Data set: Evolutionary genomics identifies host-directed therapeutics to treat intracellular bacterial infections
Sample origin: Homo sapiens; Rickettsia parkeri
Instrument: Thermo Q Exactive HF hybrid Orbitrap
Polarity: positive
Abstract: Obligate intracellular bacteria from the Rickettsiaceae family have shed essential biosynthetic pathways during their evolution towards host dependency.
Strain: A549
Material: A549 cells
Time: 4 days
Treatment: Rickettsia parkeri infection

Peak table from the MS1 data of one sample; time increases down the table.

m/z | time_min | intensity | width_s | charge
790.6097 | 4.99 | 7.0e6 | 3 | 1
1448.1034 | 4.99 | 1.1e7 | 6 | 1
1474.1164 | 4.99 | 4.6e6 | 8 | 1
1522.1197 | 4.99 | 2.3e6 | 9 | -
732.2076 | 5.00 | 8.7e6 | 5 | -
366.0174 | 5.00 | 6.1e6 | 3 | 2
1502.1172 | 5.00 | 5.3e6 | 5 | 1
366.2684 | 5.00 | 4.9e6 | 4 | -
366.0318 | 5.00 | 4.2e6 | 4 | 2
754.5350 | 5.00 | 4.0e6 | 9 | -
727.0480 | 5.00 | 3.9e6 | 10 | -
1525.1386 | 5.00 | 3.9e6 | 8 | -
366.2826 | 5.00 | 3.7e6 | 3 | -
738.1221 | 5.00 | 3.3e6 | 6 | -
629.5397 | 5.00 | 2.4e6 | 3 | -
819.6548 | 5.00 | 2.3e6 | 4 | -
732.4544 | 5.02 | 9.4e6 | 4 | -
733.4950 | 5.02 | 9.2e6 | 6 | -
738.1591 | 5.02 | 2.4e6 | 3 | -
732.6960 | 5.02 | 3.7e6 | 4 | -
733.2082 | 5.02 | 3.7e6 | 4 | -
732.9175 | 5.03 | 9.4e6 | 3 | -
733.9111 | 5.03 | 4.0e6 | 6 | -
733.6783 | 5.04 | 1.1e7 | 6 | -
731.4114 | 5.04 | 7.9e6 | 6 | 1
733.6563 | 5.04 | 5.0e6 | 6 | -
794.5959 | 5.04 | 4.0e6 | 3 | -
1524.1329 | 5.04 | 3.9e6 | 6 | -
930.6070 | 5.04 | 4.6e6 | 4 | -
833.6754 | 5.04 | 3.4e6 | 8 | -
1543.1398 | 5.07 | 7.9e6 | 3 | -
759.7525 | 5.07 | 3.5e6 | 6 | -
858.5978 | 5.07 | 3.5e6 | 2 | -
510.4886 | 5.07 | 3.2e6 | 2 | -
1463.1488 | 5.07 | 7.8e6 | 3 | -
1507.0930 | 5.07 | 4.9e6 | 3 | -
1497.0766 | 5.07 | 4.0e6 | 8 | -
1570.1026 | 5.07 | 3.0e6 | 6 | 1
715.5110 | 5.08 | 4.0e6 | 5 | -
1439.1425 | 5.08 | 3.2e6 | 4 | -
1509.0973 | 5.08 | 2.9e6 | 3 | -
715.5475 | 5.08 | 1.7e6 | 3 | -
578.5221 | 5.09 | 4.7e6 | 6 | -
1483.0821 | 5.09 | 4.2e6 | 3 | -
372.7855 | 5.09 | 2.1e6 | 6 | -
1544.0906 | 5.10 | 4.2e6 | 5 | 1
366.0190 | 5.10 | 2.2e6 | 4 | -
372.5224 | 5.10 | 2.1e6 | 7 | -
727.0146 | 5.10 | 1.6e6 | 2 | -
1454.0559 | 5.10 | 8.6e6 | 4 | 1
1437.1343 | 5.10 | 6.8e6 | 5 | 1
1480.0714 | 5.10 | 5.8e6 | 6 | 1
732.1758 | 5.10 | 5.4e6 | 4 | -
732.8711 | 5.10 | 3.2e6 | 3 | -
1468.1121 | 5.11 | 8.6e6 | 4 | -
732.4551 | 5.11 | 7.0e6 | 5 | -
372.7735 | 5.11 | 2.1e6 | 7 | -
366.2701 | 5.11 | 1.9e6 | 3 | -
366.2813 | 5.11 | 1.5e6 | 2 | -
732.9233 | 5.12 | 7.5e6 | 2 | 1
366.0306 | 5.12 | 2.2e6 | 3 | -
733.6560 | 5.12 | 4.3e6 | 3 | -
732.2542 | 5.12 | 2.0e6 | 3 | -
1492.2345 | 5.12 | 1.8e6 | 3 | -
1494.0651 | 5.13 | 8.7e6 | 3 | -
1472.0781 | 5.14 | 4.0e6 | 4 | 1
664.4913 | 5.14 | 3.1e6 | 5 | -
1452.1002 | 5.14 | 3.1e6 | 4 | 1
892.5911 | 5.15 | 1.1e7 | 4 | -
826.5595 | 5.15 | 3.7e6 | 8 | 1
615.5343 | 5.15 | 3.3e6 | 2 | -
682.5626 | 5.15 | 3.3e6 | 4 | -
759.2015 | 5.16 | 3.1e6 | 7 | -
1506.0948 | 5.16 | 2.9e6 | 4 | -
859.6905 | 5.16 | 2.8e6 | 5 | 1
520.5087 | 5.16 | 2.6e6 | 8 | -
893.5943 | 5.17 | 5.7e6 | 4 | -
757.3662 | 5.17 | 4.4e6 | 6 | -
1462.1199 | 5.17 | 3.6e6 | 5 | 1
764.4411 | 5.17 | 2.3e6 | 5 | -
752.7649 | 5.17 | 2.0e6 | 4 | -
875.5647 | 5.17 | 1.9e6 | 2 | -
1546.1006 | 5.17 | 9.9e6 | 5 | 1
759.7570 | 5.17 | 6.2e6 | 4 | 1
758.2086 | 5.17 | 5.5e6 | 5 | -
536.5039 | 5.17 | 5.2e6 | 4 | 1
780.5903 | 5.17 | 4.2e6 | 8 | 1
759.9616 | 5.17 | 3.4e6 | 4 | -
845.6742 | 5.17 | 2.5e6 | 5 | -
379.0263 | 5.17 | 2.0e6 | 4 | -
518.4932 | 5.18 | 2.4e6 | 5 | -
759.4918 | 5.19 | 9.8e6 | 5 | -
1500.1328 | 5.19 | 6.2e6 | 3 | -
758.2422 | 5.19 | 4.9e6 | 4 | -
780.5509 | 5.19 | 3.3e6 | 5 | -
454.4622 | 5.19 | 2.3e6 | 3 | -
379.2765 | 5.19 | 2.2e6 | 3 | -
379.2895 | 5.19 | 1.9e6 | 2 | -
728.5219 | 5.19 | 1.2e6 | 3 | -
759.6378 | 5.19 | 4.9e6 | 3 | -
1572.1204 | 5.19 | 3.7e6 | 5 | -
918.6069 | 5.19 | 2.9e6 | 6 | -
858.6017 | 5.19 | 2.1e6 | 5 | -
1533.1081 | 5.19 | 1.9e6 | 5 | -
724.5259 | 5.20 | 5.0e6 | 5 | 1
1488.1333 | 5.20 | 2.9e6 | 3 | -
549.4873 | 5.22 | 4.1e6 | 5 | 1
1528.0536 | 5.22 | 2.8e6 | 4 | -
702.5418 | 5.22 | 2.5e6 | 3 | -
1422.0719 | 5.22 | 2.4e6 | 4 | 1
1534.1085 | 5.22 | 2.4e6 | 3 | -
784.9863 | 5.22 | 2.1e6 | 2 | -
1479.1259 | 5.22 | 7.6e6 | 6 | -
710.5128 | 5.22 | 5.7e6 | 5 | 1
788.5947 | 5.22 | 4.4e6 | 6 | -
1573.1235 | 5.22 | 2.4e6 | 7 | 1
1483.0948 | 5.22 | 2.4e6 | 4 | -
1430.0303 | 5.22 | 2.3e6 | 4 | 1
1472.0692 | 5.23 | 3.4e6 | 3 | 1
1480.0367 | 5.24 | 3.9e6 | 4 | 1
599.5037 | 5.24 | 3.9e6 | 4 | -
1554.1541 | 5.24 | 3.7e6 | 9 | -
784.1961 | 5.24 | 2.7e6 | 6 | -
1529.0561 | 5.24 | 2.7e6 | 3 | -
728.5595 | 5.24 | 2.6e6 | 5 | -
842.6316 | 5.24 | 3.0e6 | 4 | -
784.9936 | 5.24 | 2.5e6 | 5 | -
1592.1606 | 5.24 | 2.5e6 | 4 | -
806.5669 | 5.24 | 1.7e6 | 2 | -
1576.1685 | 5.25 | 8.2e6 | 5 | 1
837.6101 | 5.25 | 2.3e6 | 9 | -
1456.0353 | 5.26 | 6.9e6 | 4 | 1
1432.0413 | 5.26 | 4.7e6 | 3 | -
1449.0765 | 5.26 | 4.6e6 | 3 | -
576.5066 | 5.26 | 2.5e6 | 9 | -
863.5645 | 5.26 | 6.6e6 | 5 | -
1480.1269 | 5.26 | 2.5e6 | 5 | -
1555.1563 | 5.26 | 2.5e6 | 8 | -
891.5853 | 5.26 | 1.7e6 | 2 | -
913.5792 | 5.26 | 1.6e6 | 3 | -
1424.1023 | 5.27 | 2.1e6 | 4 | 1
520.5085 | 5.27 | 1.8e6 | 2 | -
575.5032 | 5.27 | 6.1e6 | 5 | -
1406.0239 | 5.27 | 2.5e6 | 6 | -
631.5573 | 5.27 | 2.1e6 | 4 | -
301.7963 | 5.28 | 6.1e6 | 2 | -
1537.1905 | 5.28 | 5.5e6 | 5 | 1
1482.0596 | 5.28 | 5.3e6 | 5 | -
1579.0781 | 5.28 | 3.6e6 | 3 | 1
1432.1040 | 5.28 | 2.6e6 | 2 | -
1526.1495 | 5.29 | 1.1e7 | 12 | -
1409.1155 | 5.29 | 9.5e6 | 3 | -
864.5687 | 5.29 | 6.5e6 | 4 | 1
1506.1428 | 5.29 | 5.6e6 | 7 | -
1515.1565 | 5.29 | 1.7e6 | 4 | -
550.4909 | 5.29 | 1.4e6 | 4 | -
1511.1731 | 5.30 | 7.7e6 | 4 | 1
1384.1122 | 5.30 | 6.2e6 | 4 | 1
1445.1637 | 5.30 | 4.4e6 | 4 | 1
736.5274 | 5.30 | 3.0e6 | 7 | -
536.5037 | 5.30 | 2.7e6 | 6 | -
1438.1211 | 5.30 | 8.7e6 | 4 | 1
1458.1184 | 5.30 | 6.8e6 | 5 | 1
1408.1119 | 5.30 | 6.6e6 | 4 | -
1483.0613 | 5.30 | 5.8e6 | 5 | -
1499.1757 | 5.30 | 3.1e6 | 3 | -
1453.1297 | 5.30 | 2.9e6 | 4 | -
1520.1573 | 5.30 | 2.8e6 | 3 | -
605.5413 | 5.30 | 1.6e6 | 4 | -
518.4934 | 5.30 | 1.1e6 | 2 | -
752.6073 | 5.31 | 1.1e7 | 5 | -
1469.1572 | 5.31 | 3.1e6 | 3 | -
672.4968 | 5.31 | 1.5e6 | 2 | -
757.3680 | 5.31 | 1.4e6 | 4 | -
1462.1232 | 5.31 | 7.1e6 | 6 | 1
1410.1194 | 5.31 | 6.6e6 | 4 | 1
625.5191 | 5.31 | 3.0e6 | 4 | 1
1564.1700 | 5.31 | 1.6e6 | 3 | -
1471.1775 | 5.31 | 1.6e6 | 4 | -
1512.1126 | 5.32 | 6.4e6 | 2 | 1
1532.0769 | 5.32 | 4.6e6 | 3 | -
1441.0783 | 5.32 | 2.8e6 | 2 | -
301.7910 | 5.33 | 8.6e6 | 8 | -
838.5591 | 5.33 | 6.7e6 | 5 | 1
1493.1359 | 5.33 | 6.1e6 | 3 | -
1438.0304 | 5.33 | 1.4e6 | 2 | -
1506.0862 | 5.34 | 9.3e6 | 4 | 1
1514.0511 | 5.34 | 7.3e6 | 3 | 1
1494.0835 | 5.34 | 6.7e6 | 3 | 1
1565.1711 | 5.34 | 1.3e6 | 5 | -
1509.1184 | 5.34 | 3.4e6 | 5 | -
1539.1552 | 5.34 | 2.7e6 | 3 | -
607.5084 | 5.34 | 2.4e6 | 4 | -
1559.1456 | 5.34 | 2.3e6 | 2 | -
1532.1008 | 5.35 | 9.1e6 | 3 | 1
1496.0426 | 5.35 | 5.0e6 | 4 | 1
1456.0700 | 5.35 | 3.2e6 | 3 | 1
1464.1363 | 5.36 | 9.3e6 | 4 | 1
1464.0352 | 5.36 | 7.5e6 | 4 | 1
804.5876 | 5.36 | 1.6e6 | 2 | -
